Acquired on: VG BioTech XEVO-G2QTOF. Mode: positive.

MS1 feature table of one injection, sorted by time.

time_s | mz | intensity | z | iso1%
507 | 190.960 | 1.6e2 | - | -
507 | 135.079 | 1.4e2 | - | -
509 | 265.162 | 2.3e2 | - | -
509 | 113.016 | 2.3e2 | - | -
509 | 295.227 | 1.7e2 | - | -
509 | 558.330 | 1.4e2 | - | -
510 | 478.290 | 2.3e2 | - | -
511 | 399.233 | 3.5e2 | - | -
511 | 499.313 | 3.5e2 | - | -
511 | 590.350 | 2.1e2 | - | -
511 | 553.335 | 1.9e2 | - | -
511 | 436.248 | 1.8e2 | - | -
511 | 267.171 | 6.7e2 | - | -
511 | 288.620 | 2.2e2 | - | -
511 | 496.305 | 1.6e2 | - | -
511 | 923.535 | 1.3e2 | - | -
512 | 287.624 | 4.0e2 | - | -
512 | 412.213 | 3.5e2 | - | -
512 | 484.300 | 3.1e2 | 1 | 32
513 | 492.273 | 7.6e2 | - | -
513 | 491.234 | 3.6e2 | - | -
513 | 452.239 | 3.1e2 | - | -
513 | 471.287 | 2.9e2 | - | -
513 | 278.640 | 2.1e2 | - | -
513 | 484.316 | 3.0e2 | - | -
513 | 499.321 | 2.9e2 | 1 | 48
513 | 139.991 | 2.9e2 | - | -
513 | 240.097 | 1.6e2 | - | -
513 | 412.195 | 1.4e2 | - | -
514 | 452.246 | 3.9e2 | - | -
514 | 181.122 | 1.4e2 | - | -
514 | 178.988 | 1.3e2 | - | -
514 | 435.263 | 3.8e2 | - | -
514 | 297.245 | 1.9e2 | - | -
514 | 227.204 | 1.8e2 | - | -
515 | 131.534 | 1.6e2 | - | -
515 | 261.225 | 1.4e2 | - | -
515 | 268.172 | 1.3e2 | - | -
515 | 470.280 | 2.0e2 | - | -
515 | 113.018 | 2.0e2 | - | -
